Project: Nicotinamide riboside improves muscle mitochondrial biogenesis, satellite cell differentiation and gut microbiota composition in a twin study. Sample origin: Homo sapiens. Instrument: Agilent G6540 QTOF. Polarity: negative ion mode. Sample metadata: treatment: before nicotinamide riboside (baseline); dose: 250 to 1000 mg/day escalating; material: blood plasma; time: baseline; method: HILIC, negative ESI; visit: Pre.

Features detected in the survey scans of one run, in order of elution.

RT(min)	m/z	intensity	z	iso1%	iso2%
0.08	847.005	1.1e3	-	-	-
0.10	715.000	1.1e3	-	-	-
0.10	274.994	1.1e3	-	-	-
0.10	398.999	1.0e3	-	-	-
0.10	402.993	1.0e3	-	-	-
0.11	1019.002	8.1e2	-	-	-
0.11	330.996	8.0e2	-	-	-
0.12	412.991	9.2e2	-	-	-
0.12	328.987	9.0e2	-	-	-
0.13	306.998	1.1e3	-	-	-
0.13	708.998	9.3e2	-	-	-
0.14	340.994	1.2e3	-	-	-
0.14	424.999	1.1e3	-	-	-
0.15	344.991	1.2e3	-	-	-
0.15	561.003	1.0e3	-	-	-
0.15	364.991	1.0e3	-	-	-
0.15	607.003	9.8e2	-	-	-
0.15	192.991	9.3e2	-	-	-
0.15	527.002	8.6e2	-	-	-
0.16	488.992	1.2e3	-	-	-
0.16	562.993	1.2e3	-	-	-
0.16	456.990	1.1e3	-	-	-
0.16	119.036	9.7e2	-	-	-
0.17	518.995	1.2e3	-	-	-
0.17	546.999	1.1e3	-	-	-
0.17	284.997	8.5e2	-	-	-
0.18	516.992	1.1e3	-	-	-
0.18	426.997	1.0e3	-	-	-
0.18	322.998	1.0e3	-	-	-
0.18	765.002	1.0e3	-	-	-
0.18	352.993	9.6e2	-	-	-
0.18	286.994	9.1e2	-	-	-
0.18	362.992	8.7e2	-	-	-
0.19	398.993	1.1e3	-	-	-
0.19	428.997	9.8e2	-	-	-
0.19	603.003	9.5e2	-	-	-
0.20	745.003	1.1e3	-	-	-
0.20	508.999	1.1e3	-	-	-
0.20	785.000	8.7e2	-	-	-
0.20	414.991	8.2e2	-	-	-
0.21	394.994	1.1e3	-	-	-
0.21	291.000	1.1e3	-	-	-
0.21	566.997	1.0e3	-	-	-
0.21	280.987	1.0e3	-	-	-
0.21	841.009	8.6e2	-	-	-
0.21	247.001	8.5e2	-	-	-
0.21	242.991	8.0e2	-	-	-
0.22	338.993	1.2e3	-	-	-
0.22	226.993	1.2e3	-	-	-
0.22	534.995	1.2e3	-	-	-
0.22	576.998	1.1e3	-	-	-
0.22	466.995	1.1e3	-	-	-
0.22	789.004	8.5e2	-	-	-
0.22	288.999	8.2e2	-	-	-
0.23	749.008	1.2e3	-	-	-
0.23	312.991	9.7e2	-	-	-
0.23	620.994	9.2e2	-	-	-
0.23	352.998	8.2e2	-	-	-
0.24	438.997	1.2e3	-	-	-
0.24	278.989	8.4e2	-	-	-
0.25	601.005	1.0e3	-	-	-
0.25	281.000	8.0e2	-	-	-
0.26	394.989	1.2e3	-	-	-
0.26	480.991	1.0e3	-	-	-
0.26	342.997	9.7e2	-	-	-
0.26	310.991	8.3e2	-	-	-
0.27	568.997	1.2e3	-	-	-
0.27	494.990	9.8e2	-	-	-
0.27	293.176	8.2e2	-	-	-
0.29	556.990	1.1e3	-	-	-
0.29	370.994	1.0e3	-	-	-
0.29	759.012	8.7e2	-	-	-
0.29	875.008	8.2e2	-	-	-
0.30	626.997	9.5e2	-	-	-
0.30	816.994	9.1e2	-	-	-
0.31	553.000	1.1e3	-	-	-
0.31	282.982	8.2e2	-	-	-
0.32	764.996	9.8e2	-	-	-
0.32	794.995	8.5e2	-	-	-
0.33	636.998	1.3e3	-	-	-
0.33	258.997	9.6e2	-	-	-
0.33	478.992	9.5e2	-	-	-
0.33	836.998	8.9e2	-	-	-
0.33	528.992	8.8e2	-	-	-
0.33	759.000	8.5e2	-	-	-
0.33	834.995	8.0e2	-	-	-
0.36	693.005	1.1e3	-	-	-
0.36	380.997	1.0e3	-	-	-
0.36	605.003	1.0e3	-	-	-
0.36	362.990	9.6e2	-	-	-
0.37	488.993	1.2e3	-	-	-
0.37	800.999	9.6e2	-	-	-
0.37	897.011	9.5e2	-	-	-
0.37	246.998	9.1e2	-	-	-
0.37	907.014	7.9e2	-	-	-
0.38	595.003	1.2e3	-	-	-
0.38	547.005	1.2e3	-	-	-
0.38	304.995	9.4e2	-	-	-
0.39	322.996	1.1e3	-	-	-
0.39	394.992	1.1e3	-	-	-
0.41	1141.228	1.2e3	-	-	-
0.41	406.990	9.2e2	-	-	-
0.44	761.003	1.0e3	-	-	-
0.44	817.006	9.8e2	-	-	-
0.45	362.996	1.2e3	-	-	-
0.45	552.994	1.2e3	-	-	-
0.45	793.004	1.1e3	-	-	-
0.45	865.005	1.1e3	-	-	-
0.45	312.991	1.1e3	-	-	-
0.45	809.005	1.1e3	-	-	-
0.45	851.007	1.0e3	-	-	-
0.45	873.009	9.4e2	-	-	-
0.45	869.005	9.4e2	-	-	-
0.45	945.004	8.9e2	-	-	-
0.45	979.007	8.3e2	-	-	-
0.45	289.008	8.0e2	-	-	-
0.46	296.998	1.3e3	-	-	-
0.46	877.007	1.3e3	-	-	-
0.46	773.006	1.2e3	-	-	-
0.46	660.998	1.2e3	-	-	-
0.46	855.012	1.2e3	-	-	-
0.46	709.007	1.2e3	-	-	-
0.46	823.007	1.1e3	-	-	-
0.46	771.006	1.1e3	-	-	-
0.46	835.006	1.0e3	-	-	-
0.46	1021.012	9.5e2	-	-	-
0.46	252.992	9.3e2	-	-	-
0.46	927.010	9.0e2	-	-	-
0.46	907.008	8.5e2	-	-	-
0.47	620.999	1.3e3	-	-	-
0.47	871.015	1.2e3	-	-	-
0.47	625.001	1.2e3	-	-	-
0.47	410.998	1.2e3	-	-	-
0.47	837.005	1.2e3	-	-	-
0.47	272.995	1.2e3	-	-	-
0.47	797.007	1.1e3	-	-	-
0.47	833.007	1.1e3	-	-	-
0.47	787.007	1.0e3	-	-	-
0.47	913.004	1.0e3	-	-	-
0.47	879.016	1.0e3	-	-	-
0.47	310.995	1.0e3	-	-	-
0.47	845.001	1.0e3	-	-	-
0.47	875.009	9.8e2	-	-	-
0.47	881.010	9.5e2	-	-	-
0.47	909.006	9.0e2	-	-	-
0.47	883.008	8.7e2	-	-	-
0.47	899.015	8.7e2	-	-	-
0.47	901.005	8.7e2	-	-	-
0.48	743.008	1.3e3	-	-	-
0.48	819.003	1.2e3	-	-	-
0.48	795.001	1.2e3	-	-	-
0.48	671.003	1.2e3	-	-	-
0.48	751.008	1.1e3	-	-	-
0.48	895.001	1.1e3	-	-	-
0.48	867.010	1.1e3	-	-	-
0.48	781.003	1.1e3	-	-	-
0.48	519.002	1.1e3	-	-	-
0.48	869.011	1.1e3	-	-	-
0.48	442.999	1.1e3	-	-	-
0.48	783.010	1.0e3	-	-	-
0.48	282.996	1.0e3	-	-	-
0.48	941.013	9.0e2	-	-	-
0.48	919.014	8.6e2	-	-	-
0.48	997.009	8.0e2	-	-	-
0.49	627.009	1.2e3	-	-	-
0.49	705.009	1.2e3	-	-	-
0.49	703.003	1.2e3	-	-	-
0.49	811.009	1.2e3	-	-	-
0.49	721.004	1.1e3	-	-	-
0.49	228.992	1.1e3	-	-	-
0.49	747.005	1.1e3	-	-	-
0.49	739.009	1.1e3	-	-	-
0.49	821.010	1.1e3	-	-	-
0.49	753.001	1.1e3	-	-	-
0.49	923.015	1.1e3	-	-	-
0.49	861.009	1.1e3	-	-	-
0.49	803.009	1.0e3	-	-	-
0.49	931.010	1.0e3	-	-	-
0.49	805.005	1.0e3	-	-	-
0.49	831.001	9.9e2	-	-	-
0.49	883.017	9.7e2	-	-	-
0.49	815.006	9.3e2	-	-	-
0.49	260.998	9.1e2	-	-	-
0.49	935.009	8.6e2	-	-	-
0.49	905.008	8.5e2	-	-	-
0.49	1013.008	8.0e2	-	-	-
0.50	389.001	1.3e3	-	-	-
0.50	713.006	1.2e3	-	-	-
0.50	691.005	1.2e3	-	-	-
0.50	863.010	1.1e3	-	-	-
0.50	299.000	1.0e3	-	-	-
0.50	889.007	9.7e2	-	-	-
0.50	809.010	9.1e2	-	-	-
0.50	921.008	9.0e2	-	-	-
0.50	973.011	8.4e2	-	-	-
0.51	723.004	1.2e3	-	-	-
0.51	763.005	1.2e3	-	-	-
0.51	915.005	9.2e2	-	-	-
0.52	688.997	1.2e3	-	-	-
0.52	707.001	1.2e3	-	-	-
0.52	421.002	1.2e3	-	-	-
0.52	620.993	1.2e3	-	-	-
0.52	365.006	1.1e3	-	-	-
0.52	364.984	9.7e2	-	-	-
0.52	963.011	9.4e2	-	-	-
0.52	917.006	8.1e2	-	-	-
0.52	959.009	7.9e2	-	-	-
0.53	741.005	1.2e3	-	-	-
0.53	887.006	9.0e2	-	-	-
0.54	781.012	1.0e3	-	-	-
0.54	957.013	9.1e2	-	-	-
0.54	304.992	8.9e2	-	-	-
0.54	943.008	8.8e2	-	-	-
0.54	880.998	8.0e2	-	-	-
0.55	570.996	1.2e3	-	-	-
0.55	667.000	1.2e3	-	-	-
0.55	696.998	1.1e3	-	-	-
0.55	879.006	9.7e2	-	-	-
0.55	381.000	9.5e2	-	-	-
0.55	949.011	9.2e2	-	-	-
0.55	682.998	8.9e2	-	-	-
0.55	284.993	8.4e2	-	-	-
0.56	430.994	1.2e3	-	-	-
0.56	708.997	9.2e2	-	-	-
0.57	685.003	1.1e3	-	-	-
0.57	813.004	1.0e3	-	-	-
0.57	757.001	1.0e3	-	-	-
0.57	821.005	9.3e2	-	-	-
0.58	857.010	1.1e3	-	-	-
0.58	254.992	8.6e2	-	-	-
0.58	779.002	8.1e2	-	-	-
0.59	364.991	1.2e3	-	-	-
0.59	346.998	9.9e2	-	-	-
0.59	901.010	8.6e2	-	-	-
0.60	892.996	8.0e2	-	-	-
0.61	663.231	9.5e2	-	-	-
0.62	583.257	1.2e3	-	-	-
0.62	716.995	1.1e3	-	-	-
0.62	726.998	1.0e3	-	-	-
0.63	606.998	1.1e3	-	-	-
0.64	420.997	1.2e3	-	-	-
0.64	793.011	9.1e2	-	-	-
0.64	200.998	7.9e2	-	-	-
0.65	643.002	1.2e3	-	-	-
0.65	286.994	1.2e3	-	-	-
0.65	312.990	1.1e3	-	-	-
0.65	789.007	9.8e2	-	-	-
0.66	280.985	1.2e3	-	-	-
0.66	286.987	1.2e3	-	-	-
0.66	364.998	1.0e3	-	-	-
0.66	252.990	9.7e2	-	-	-
0.66	819.009	9.6e2	-	-	-
0.66	212.979	8.5e2	-	-	-
0.66	1001.009	8.1e2	-	-	-
0.67	477.000	1.2e3	-	-	-
0.67	651.007	1.1e3	-	-	-
0.67	304.994	1.1e3	-	-	-
0.67	603.002	1.0e3	-	-	-
0.67	248.996	8.8e2	-	-	-
0.67	887.011	8.7e2	-	-	-
0.67	247.003	8.5e2	-	-	-
0.67	895.003	8.2e2	-	-	-
0.67	827.002	8.2e2	-	-	-
0.68	576.995	1.2e3	-	-	-
0.68	410.993	1.2e3	-	-	-
0.68	348.994	1.1e3	-	-	-
0.68	292.985	1.1e3	-	-	-
0.68	843.006	1.1e3	-	-	-
0.68	693.006	1.0e3	-	-	-
0.68	620.998	9.6e2	-	-	-
0.68	785.005	9.1e2	-	-	-
0.68	757.000	8.6e2	-	-	-
0.69	380.994	1.2e3	-	-	-
0.69	289.000	1.2e3	-	-	-
0.69	653.008	1.1e3	-	-	-
0.69	725.004	1.1e3	-	-	-
0.69	775.003	1.0e3	-	-	-
0.69	223.000	9.9e2	-	-	-
0.69	238.997	9.3e2	-	-	-
0.69	765.011	8.2e2	-	-	-
0.70	508.995	1.3e3	-	-	-
0.70	447.001	1.1e3	-	-	-
0.70	254.990	1.0e3	-	-	-
0.70	890.997	9.8e2	-	-	-
0.71	608.998	1.1e3	-	-	-
0.71	320.997	1.1e3	-	-	-
0.71	811.011	9.1e2	-	-	-
0.72	597.002	1.1e3	-	-	-
0.72	558.991	1.1e3	-	-	-
0.72	492.995	1.1e3	-	-	-
0.72	711.010	1.0e3	-	-	-
0.72	778.996	9.3e2	-	-	-
0.72	607.005	9.1e2	-	-	-
0.72	929.008	8.3e2	-	-	-
0.73	379.001	1.3e3	-	-	-
0.73	240.994	1.0e3	-	-	-
0.73	831.005	9.3e2	-	-	-
0.73	855.014	8.3e2	-	-	-
0.74	416.995	1.2e3	-	-	-
0.74	178.880	1.2e3	-	-	-
0.74	513.006	1.0e3	-	-	-
0.74	328.991	9.3e2	-	-	-
0.75	749.002	1.1e3	-	-	-
0.75	256.988	1.0e3	-	-	-
0.75	769.003	9.8e2	-	-	-
0.76	334.994	1.3e3	-	-	-
0.76	562.997	1.2e3	-	-	-
0.76	709.006	9.5e2	-	-	-
0.76	870.545	8.9e2	-	-	-
0.76	349.002	8.6e2	-	-	-
0.76	330.998	8.5e2	-	-	-
0.76	743.011	8.4e2	-	-	-
0.77	412.998	1.2e3	-	-	-
0.77	333.000	1.2e3	-	-	-
0.77	612.998	1.1e3	-	-	-
0.77	414.997	1.1e3	-	-	-
0.77	811.001	1.0e3	-	-	-
0.77	695.004	9.9e2	-	-	-
0.77	316.992	9.8e2	-	-	-
0.77	399.001	9.7e2	-	-	-
0.77	821.001	9.7e2	-	-	-
0.77	524.991	9.0e2	-	-	-
0.77	792.531	8.2e2	-	-	-
0.78	296.998	1.2e3	-	-	-
0.78	454.995	1.1e3	-	-	-
0.78	631.240	8.4e2	-	-	-
0.79	532.998	1.2e3	-	-	-
0.79	674.998	9.5e2	-	-	-
0.79	799.001	8.6e2	-	-	-
0.79	224.996	8.5e2	-	-	-
0.81	404.994	1.1e3	-	-	-
0.81	617.000	1.0e3	-	-	-
0.82	415.002	9.6e2	-	-	-
0.83	240.990	8.2e2	-	-	-
0.83	808.997	7.9e2	-	-	-
0.84	593.004	1.1e3	-	-	-
0.85	711.002	9.8e2	-	-	-
0.85	729.013	8.9e2	-	-	-
0.86	855.656	1.1e3	-	-	-
0.86	460.989	9.2e2	-	-	-
0.86	881.005	9.2e2	-	-	-
0.86	893.008	8.3e2	-	-	-
0.87	394.994	1.2e3	-	-	-
0.87	446.993	1.1e3	-	-	-
0.87	348.996	8.5e2	-	-	-
0.88	579.006	9.9e2	-	-	-
0.88	774.994	8.9e2	-	-	-
0.88	919.010	8.0e2	-	-	-
0.89	714.997	1.1e3	-	-	-
0.89	895.001	9.9e2	-	-	-
0.91	797.014	9.7e2	-	-	-
0.91	718.999	9.4e2	-	-	-
0.91	740.995	9.2e2	-	-	-
0.91	312.989	9.2e2	-	-	-
0.91	753.000	8.5e2	-	-	-
0.91	254.989	8.3e2	-	-	-
0.92	417.000	1.2e3	-	-	-
0.92	693.010	1.1e3	-	-	-
0.92	559.003	1.0e3	-	-	-
0.92	476.991	9.8e2	-	-	-
0.92	304.990	8.5e2	-	-	-
0.93	348.994	1.1e3	-	-	-
0.93	452.997	1.0e3	-	-	-
0.93	278.991	8.8e2	-	-	-
0.93	765.002	8.8e2	-	-	-
0.93	845.015	7.9e2	-	-	-
0.94	715.004	1.0e3	-	-	-
0.95	504.995	1.2e3	-	-	-
0.95	689.002	1.2e3	-	-	-
0.95	256.986	1.1e3	-	-	-
0.95	711.006	1.0e3	-	-	-
0.95	905.016	8.2e2	-	-	-
0.96	394.986	9.6e2	-	-	-
0.96	316.994	8.7e2	-	-	-
0.96	362.995	8.4e2	-	-	-
0.97	727.002	1.0e3	-	-	-
0.97	283.000	8.7e2	-	-	-
0.98	322.990	1.0e3	-	-	-
0.98	773.005	9.6e2	-	-	-
0.98	809.008	9.1e2	-	-	-
1.00	747.010	9.1e2	-	-	-
1.02	380.998	1.2e3	-	-	-
1.02	699.001	1.2e3	-	-	-
1.02	520.998	1.2e3	-	-	-
1.02	667.001	1.1e3	-	-	-
1.02	729.003	1.0e3	-	-	-
1.02	839.003	9.1e2	-	-	-
1.02	813.005	9.1e2	-	-	-
1.02	804.999	8.7e2	-	-	-
1.02	783.006	8.6e2	-	-	-
1.02	755.001	8.5e2	-	-	-
1.02	863.004	8.0e2	-	-	-
1.03	747.002	1.3e3	-	-	-
1.03	512.999	1.2e3	-	-	-
1.03	550.998	1.2e3	-	-	-
1.03	209.003	1.2e3	-	-	-
1.03	749.001	1.2e3	-	-	-
1.03	538.995	1.2e3	-	-	-
1.03	602.997	1.1e3	-	-	-
1.03	657.001	1.1e3	-	-	-
